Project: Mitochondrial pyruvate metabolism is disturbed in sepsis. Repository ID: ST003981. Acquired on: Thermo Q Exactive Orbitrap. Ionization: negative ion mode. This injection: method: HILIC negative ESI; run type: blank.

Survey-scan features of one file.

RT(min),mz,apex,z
12.52,389.243,3.9e5,-
12.53,154.015,2.5e6,-
12.53,213.078,1.3e6,-
12.54,230.103,5.5e5,-
12.54,268.095,3.2e5,-
12.55,226.072,3.2e5,-
12.56,204.124,3.1e5,-
12.62,139.040,6.3e5,-
12.62,280.158,3.1e5,-
12.69,113.024,4.8e6,-
12.69,114.092,2.1e6,-
12.69,212.056,5.4e5,-
12.69,199.061,4.7e5,-
12.70,130.944,1.2e7,-
12.70,219.143,8.4e5,-
12.70,112.040,5.9e5,-
12.70,152.072,5.1e5,-
12.70,140.072,3.3e5,-
12.73,198.077,1.0e6,-
12.73,139.040,7.1e5,-
12.73,210.077,6.4e5,-
12.76,147.030,7.7e5,-
12.76,316.139,5.3e5,-
12.81,157.051,1.2e6,-
12.82,139.040,7.7e5,-
12.83,155.002,8.7e6,-
12.83,214.181,6.7e6,-
12.83,141.056,3.0e6,-
12.83,144.067,2.7e6,-
12.83,186.077,1.7e6,-
12.84,168.067,1.0e6,-
12.88,228.087,5.2e5,-
12.91,246.170,4.9e5,-
12.99,147.030,1.0e6,-
12.99,302.160,9.0e5,-
12.99,183.033,4.6e5,-
13.02,83.050,3.4e5,-
13.03,242.139,3.2e6,-
13.03,158.893,3.7e5,-
13.04,158.082,3.5e6,-
13.05,238.108,1.1e6,-
13.05,174.077,3.1e5,-
13.06,318.154,3.5e5,-
13.06,304.175,3.1e5,-
13.07,117.019,7.0e6,-
13.07,131.035,4.3e6,-
13.07,169.048,3.7e6,-
13.07,230.176,9.1e5,-
13.07,249.097,3.9e5,-
13.08,240.124,8.2e5,-
13.08,89.049,8.1e5,-
13.11,147.030,1.4e6,-
13.12,139.040,7.4e5,-
13.12,128.072,5.9e5,-
13.15,243.142,4.0e5,-
13.15,254.960,3.6e5,-
13.16,125.061,1.5e6,-
13.16,182.046,4.9e5,-
13.16,158.893,4.4e5,-
13.17,127.040,4.2e6,-
13.18,169.017,1.5e6,-
13.20,117.019,8.6e6,-
13.20,89.024,5.4e6,-
13.20,169.051,2.0e6,-
13.20,108.996,1.6e6,-
13.21,130.944,1.1e7,-
13.21,117.056,4.4e6,-
13.21,171.066,3.0e6,-
13.21,194.118,3.6e5,-
13.22,259.165,3.2e5,-
13.28,130.944,1.0e7,-
13.28,271.202,4.9e5,-
13.29,87.047,6.6e5,-
13.33,117.019,1.1e7,-
13.34,229.071,3.1e5,-
13.36,103.004,3.2e6,-
13.38,150.056,1.3e6,-
13.38,154.947,1.2e6,-
13.38,126.020,9.4e5,-
13.41,115.040,1.2e7,-
13.42,147.030,3.3e6,-
13.44,133.014,7.4e6,-
13.46,258.207,4.7e5,-
13.46,113.989,3.1e5,-
13.47,230.139,4.4e5,-
13.48,172.958,5.6e6,-
13.48,212.911,8.3e5,-
13.49,155.002,8.7e6,-
13.50,130.944,1.1e7,-
13.50,147.030,4.7e6,-
13.50,186.973,1.4e6,-
13.50,226.108,1.4e6,-
13.50,167.071,3.8e5,-
13.51,117.019,1.2e7,-
13.52,240.124,7.5e5,-
13.54,99.006,6.1e5,-
13.55,232.978,8.4e5,-
13.55,228.196,6.5e5,-
13.57,173.957,6.0e5,-
13.59,113.022,1.3e6,-
13.60,182.082,1.3e6,-
13.60,274.165,1.1e6,-
13.60,240.087,4.3e5,-
13.60,211.061,3.2e5,-
13.62,251.055,7.0e5,-
13.63,141.019,4.4e5,-
13.67,147.030,9.6e6,-
13.69,199.061,3.7e5,-
13.70,199.022,3.9e5,-
13.72,191.092,1.6e6,-
13.77,143.071,4.8e6,-
13.78,179.035,5.5e5,-
13.80,256.118,9.6e5,-
13.80,241.071,3.2e5,-
13.82,144.075,3.6e5,-
13.83,161.082,1.6e6,-
13.86,139.040,5.5e5,-
13.86,270.097,4.7e5,-
13.87,166.051,6.3e5,-
13.87,199.007,3.7e5,-
13.87,353.159,3.4e5,-
13.88,87.047,3.7e5,-
13.91,254.103,2.8e6,1
13.91,341.243,1.5e6,-
13.92,199.061,4.4e5,-
13.92,149.024,4.2e5,-
13.92,155.035,3.6e5,-
13.97,263.212,3.6e5,-
13.98,252.123,8.2e5,-
13.98,210.040,4.5e5,-
13.99,312.144,3.9e5,-
14.00,353.160,3.1e5,-
14.01,197.043,3.5e6,-
14.01,199.061,4.6e5,-
14.01,223.085,4.2e5,-
14.02,253.068,3.5e5,-
14.03,211.028,3.4e5,-
14.05,215.017,3.9e5,-
14.07,229.032,3.2e5,-
14.09,129.019,9.3e6,1
14.09,147.020,7.1e5,-
14.11,133.017,4.5e5,-
14.11,232.939,3.3e5,-
14.12,163.025,3.7e5,-
14.13,215.184,1.0e6,-
14.13,206.118,4.3e5,-
14.17,167.071,3.1e5,-
14.22,155.035,3.6e5,-
14.22,161.009,3.1e5,-
14.24,85.066,4.9e5,-
14.25,139.040,5.4e5,-
14.27,131.035,8.4e6,1
14.28,129.092,1.1e6,-
14.28,225.113,3.6e5,-
14.28,167.071,3.3e5,-
14.28,243.087,3.1e5,-
14.33,188.056,4.3e6,-
14.34,96.960,6.8e6,-
14.34,98.956,3.1e5,-
14.35,149.009,6.8e5,-
14.36,270.134,7.6e5,-
14.36,130.087,7.6e5,-
14.36,342.246,3.2e5,-
14.36,216.909,3.2e5,-
14.37,286.165,8.9e5,-
14.37,272.149,3.4e5,-
14.38,242.176,6.5e5,-
14.38,227.936,3.3e5,-
14.38,189.060,3.2e5,-
14.40,118.999,1.0e6,-
14.41,260.149,5.9e5,-
14.42,264.963,3.8e5,-
14.43,130.944,9.4e6,-
14.43,166.996,3.8e6,-
14.43,146.018,2.6e6,-
14.43,244.939,1.2e6,-
14.43,182.118,7.7e5,-
14.43,200.949,5.0e5,-
14.43,248.999,5.0e5,-
14.43,227.017,5.0e5,-
14.43,155.035,4.4e5,-
14.43,223.108,3.3e5,-
14.43,313.016,3.3e5,-
14.46,299.920,4.2e5,-
14.49,147.030,6.4e6,-
14.49,134.895,3.2e5,-
14.52,243.050,4.2e5,-
14.53,155.035,4.2e5,-
14.54,201.077,1.2e6,-
14.54,276.965,4.8e5,-
14.54,139.040,4.8e5,-
14.58,256.991,3.6e5,-
14.61,203.112,3.0e6,-
14.62,214.181,7.2e6,-
14.62,141.056,2.8e6,1
14.63,124.040,7.5e5,-
14.63,97.066,6.3e5,-
14.63,139.040,4.2e5,-
14.64,173.009,6.3e5,-
14.64,236.129,3.7e5,-
14.66,254.139,4.4e5,-
14.67,155.035,4.2e5,-
14.69,88.988,1.2e7,-
14.69,147.030,3.6e6,-
14.69,191.020,1.4e6,-
14.69,131.071,1.3e6,-
14.70,156.067,1.2e6,-
14.72,188.913,4.4e5,-
14.75,116.983,6.3e5,-
14.78,173.082,5.9e6,-
14.78,113.061,1.4e6,-
14.78,292.103,3.2e5,-
14.79,155.035,4.2e5,-
14.81,170.991,9.4e5,-
14.82,284.110,5.2e5,-
14.82,174.085,5.0e5,-
14.82,171.911,4.0e5,-
14.83,200.129,2.2e6,-
14.84,145.051,5.3e6,1
14.92,147.030,2.8e6,-
14.92,97.030,2.7e6,-
14.92,71.014,1.0e6,-
14.94,216.087,3.3e5,-
14.96,224.056,3.1e6,-
14.96,147.030,2.6e6,-
14.96,112.085,7.0e5,-
14.96,142.023,3.9e5,-
14.98,141.019,4.7e6,-
15.00,158.893,4.7e5,-
15.01,111.082,9.0e6,-
15.01,237.074,4.5e5,-
15.03,147.030,2.4e6,-
15.04,250.108,4.7e5,-
15.04,225.059,3.5e5,-
15.07,167.035,5.8e5,-
15.08,141.019,3.3e6,-
15.08,205.035,1.7e6,-
15.09,147.030,2.4e6,-
15.09,227.090,3.5e5,-
15.10,257.103,5.1e5,-
15.12,145.087,1.1e7,-
15.12,177.040,1.2e6,-
15.16,180.067,5.3e5,-
15.17,130.944,1.1e7,-
15.17,185.009,9.9e5,-
15.19,159.066,2.3e6,-
15.20,156.103,5.2e6,-
15.24,244.155,6.8e5,-
15.25,240.160,9.3e5,-
15.26,228.123,2.6e6,-
15.27,144.045,3.7e5,-
15.28,208.134,3.0e6,1
15.28,147.030,2.0e6,-
15.28,140.035,7.7e5,-
15.29,115.040,7.7e6,-
15.29,155.002,7.1e6,-
15.29,133.014,3.9e6,-
15.29,229.127,3.2e5,-
15.30,300.180,1.1e6,1
15.33,186.113,1.9e6,1
15.34,155.002,6.8e6,-
15.34,284.149,3.4e5,-
15.35,200.093,3.4e6,-
15.39,155.002,6.9e6,-
15.39,103.040,6.7e6,-
15.39,199.061,5.2e5,-
15.39,182.988,4.0e5,-
15.40,145.087,1.1e7,-
15.40,165.019,5.2e5,-
15.40,201.096,3.2e5,-
15.41,280.158,5.9e5,-
15.44,146.090,9.2e5,-
15.46,136.077,7.1e5,-
15.49,125.061,3.1e6,1
15.49,127.076,2.0e6,-
15.49,163.040,4.2e5,-
15.53,219.051,6.2e5,-
15.54,272.113,1.7e6,-
15.57,185.082,9.2e5,-
15.58,170.119,2.9e6,-
15.58,147.030,1.7e6,-
15.63,143.035,9.2e6,-
15.63,147.030,1.5e6,-
15.67,147.030,1.6e6,-
15.67,280.158,1.1e6,1
15.68,99.045,2.0e6,-
15.69,130.944,1.2e7,1
15.69,144.038,6.3e5,-
15.69,273.181,4.0e5,-
15.69,239.079,3.5e5,-
15.72,147.030,1.4e6,-
15.76,226.072,2.4e6,1
15.81,121.030,4.6e6,1
15.81,286.238,6.5e5,-
15.86,101.061,9.8e5,-
15.89,173.009,5.0e6,1
15.96,130.944,1.1e7,-
15.98,147.030,1.4e6,-
16.05,254.103,3.2e5,-
16.08,156.103,6.4e6,-
16.11,353.160,3.3e5,-
16.15,99.082,7.6e5,-
16.18,147.030,1.3e6,-
16.24,159.103,1.2e7,-
16.29,172.098,9.1e6,1
16.29,270.134,2.7e6,1
16.29,154.087,2.4e6,1
16.29,131.071,2.1e6,-
16.29,128.108,4.1e5,-
16.29,254.103,3.1e5,-
16.30,130.944,1.2e7,-
16.41,271.202,3.9e5,-
16.46,194.906,3.1e5,-
16.47,130.944,1.1e7,-
16.49,115.922,6.2e5,-
16.52,369.274,5.1e5,-
16.53,352.157,2.5e6,-
16.54,198.113,1.7e6,-
16.55,130.944,1.1e7,-
16.55,289.184,5.2e5,-
16.55,300.108,5.2e5,-
16.56,147.030,1.4e6,-
16.56,239.089,5.8e5,-
16.60,111.082,6.0e6,1
16.64,147.030,1.3e6,-
16.66,195.066,6.7e5,-
16.67,191.020,1.0e7,1
16.67,241.105,6.9e5,-
16.67,139.040,5.4e5,-
16.68,130.944,1.2e7,-
16.68,224.129,3.0e6,-
16.69,260.105,4.1e5,-
16.70,225.132,3.9e5,-
16.79,130.944,1.1e7,1
16.79,159.030,1.0e7,1
16.79,160.106,3.7e6,1
16.79,97.030,1.3e6,-
16.79,226.072,4.6e5,-
16.82,195.066,6.7e5,-
16.83,258.134,2.0e6,-
16.83,147.030,1.3e6,-
16.84,368.152,3.9e5,-
16.90,189.040,3.1e5,-
16.91,130.944,1.1e7,-
16.97,147.030,1.3e6,-
17.04,157.087,1.3e7,-
17.04,129.056,1.1e7,-
17.05,147.030,1.3e6,-
17.07,284.113,7.6e5,-
17.12,129.056,1.2e7,-
17.12,130.944,1.2e7,-
17.14,147.030,1.3e6,-
17.15,191.020,5.3e6,-
17.16,130.059,7.9e5,-
17.20,147.030,1.2e6,-
17.22,100.934,7.6e6,-
17.23,130.944,1.2e7,-
17.23,147.030,1.3e6,-
17.24,145.070,4.3e5,-
17.25,226.069,7.5e5,-
17.27,144.067,6.4e6,-
17.28,130.944,1.2e7,-
17.31,286.238,4.0e5,-
17.32,147.030,1.2e6,-
17.34,130.944,1.3e7,-
17.42,130.944,1.1e7,-
17.47,170.082,8.2e6,1
17.47,286.129,1.3e6,1
17.47,147.030,1.2e6,-
17.53,146.090,8.1e5,-
17.56,282.097,8.2e5,-
17.57,130.944,1.1e7,-
17.57,145.087,1.0e7,-
17.62,147.030,1.2e6,-
17.63,130.944,1.2e7,-
17.64,176.101,6.1e5,-
17.73,129.056,1.1e7,-
17.73,175.097,7.6e6,-
17.73,143.108,4.0e6,1
17.73,159.066,1.6e6,-
17.73,165.019,1.3e6,1
17.73,274.165,1.2e6,-
17.74,187.097,4.7e6,1
17.75,167.035,1.5e6,1
17.75,287.168,4.0e5,-
17.77,138.092,3.4e5,-
17.78,182.118,1.6e6,-
17.80,130.944,1.1e7,-
17.80,286.165,2.3e6,-
17.84,236.092,5.4e5,-
17.84,238.072,3.6e5,-
17.86,130.944,1.2e7,-
17.86,147.030,1.3e6,-
17.90,157.051,1.8e6,-
17.94,303.191,4.7e5,-
17.96,130.944,1.2e7,-
17.96,128.108,8.4e5,-
17.99,147.030,1.2e6,-
17.99,205.035,4.6e5,-
18.07,353.160,3.3e5,-
